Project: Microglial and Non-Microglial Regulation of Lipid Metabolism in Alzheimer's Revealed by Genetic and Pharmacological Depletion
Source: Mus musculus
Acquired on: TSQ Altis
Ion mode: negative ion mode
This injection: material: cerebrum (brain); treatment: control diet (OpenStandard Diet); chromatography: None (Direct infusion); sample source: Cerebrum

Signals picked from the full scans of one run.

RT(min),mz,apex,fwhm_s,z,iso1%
0.04,664.8,2.7e4,4,-,-
0.05,920.9,3.9e4,6,-,-
0.05,696.6,3.7e4,4,-,-
0.07,822.0,1.9e4,10,-,-
0.08,632.6,4.2e4,4,-,-
0.08,943.1,2.7e4,6,-,-
0.08,773.7,2.2e4,4,-,-
0.09,713.7,5.9e4,4,-,-
0.09,627.5,2.9e4,3,-,-
0.09,901.6,2.4e4,6,-,-
0.09,717.5,1.8e4,8,-,-
0.11,815.8,3.6e4,5,-,-
0.11,706.1,3.0e4,5,-,-
0.11,899.4,2.7e4,6,-,-
0.11,707.6,2.2e4,7,-,-
0.11,930.0,2.0e4,4,-,-
0.11,997.8,1.7e4,4,-,-
0.12,710.3,6.3e4,21,-,-
0.12,700.8,4.8e4,6,-,-
0.12,919.3,3.5e4,9,-,-
0.12,831.4,2.6e4,9,-,-
0.12,988.0,2.4e4,6,-,-
0.13,711.1,5.8e4,6,-,-
0.13,776.1,4.0e4,6,-,-
0.13,734.7,3.9e4,7,-,-
0.13,846.3,3.4e4,8,-,-
0.13,619.5,3.4e4,4,-,-
0.13,841.4,3.1e4,6,-,-
0.13,800.1,2.6e4,8,-,-
0.13,906.4,2.5e4,10,-,-
0.13,911.6,1.7e4,10,-,-
0.15,777.9,4.5e4,7,-,-
0.15,668.5,3.9e4,9,-,-
0.15,686.8,3.7e4,6,-,-
0.15,606.4,3.5e4,6,-,-
0.15,689.7,3.5e4,7,-,-
0.15,947.5,3.2e4,14,-,-
0.15,879.8,3.2e4,6,-,-
0.15,869.7,3.1e4,10,-,-
0.16,979.1,5.5e4,6,-,-
0.16,674.8,5.0e4,4,-,-
0.16,660.3,4.7e4,6,-,-
0.16,952.8,4.5e4,11,-,-
0.16,874.3,4.4e4,2,-,-
0.16,902.6,4.3e4,18,1,86
0.16,984.1,4.2e4,4,-,-
0.16,704.5,4.1e4,6,-,-
0.16,939.2,4.0e4,7,-,-
0.16,883.9,3.5e4,6,-,-
0.16,721.7,3.5e4,7,-,-
0.16,976.3,2.7e4,7,-,-
0.17,920.5,6.2e4,7,1,56
0.17,811.5,5.8e4,3,-,-
0.17,672.3,5.5e4,9,-,-
0.17,669.1,5.4e4,7,-,-
0.17,626.0,5.3e4,8,-,-
0.17,666.6,5.0e4,8,-,-
0.17,859.0,5.0e4,5,-,-
0.17,899.0,4.8e4,4,1,73
0.17,964.8,4.5e4,4,-,-
0.17,977.9,4.5e4,4,-,-
0.17,723.6,4.4e4,7,-,-
0.17,821.6,4.2e4,9,-,-
0.17,737.6,4.2e4,6,-,-
0.17,950.9,4.1e4,6,-,-
0.17,878.3,4.1e4,13,-,-
0.17,879.5,3.8e4,18,-,-
0.17,991.0,3.8e4,15,-,-
0.17,713.3,3.8e4,17,-,-
0.17,830.5,3.5e4,7,-,-
0.17,958.4,3.4e4,6,-,-
0.17,935.7,3.3e4,7,-,-
0.17,912.4,2.9e4,7,-,-
0.17,910.6,2.8e4,9,-,-
0.17,868.9,2.8e4,4,-,-
0.17,993.1,2.5e4,8,1,44
0.17,923.3,2.3e4,7,-,-
0.19,624.8,7.6e4,12,-,-
0.19,642.0,7.4e4,32,-,-
0.19,744.0,6.7e4,10,-,-
0.19,689.2,6.4e4,6,-,-
0.19,647.1,6.2e4,14,-,-
0.19,629.8,6.0e4,12,-,-
0.19,722.9,5.6e4,11,-,-
0.19,771.2,4.7e4,18,1,79
0.19,887.0,4.7e4,8,-,-
0.19,816.2,4.6e4,24,-,-
0.19,881.4,4.5e4,8,-,-
0.19,665.7,4.5e4,6,-,-
0.19,917.8,4.5e4,8,-,-
0.19,999.5,4.4e4,5,-,-
0.19,897.5,4.3e4,8,-,-
0.19,826.6,4.2e4,12,-,-
0.19,735.4,4.2e4,6,-,-
0.19,602.8,4.1e4,10,-,-
0.19,740.8,3.7e4,6,-,-
0.19,934.4,3.7e4,19,-,-
0.19,954.5,3.5e4,14,1,77
0.19,847.4,3.3e4,9,-,-
0.19,988.4,3.1e4,10,1,92
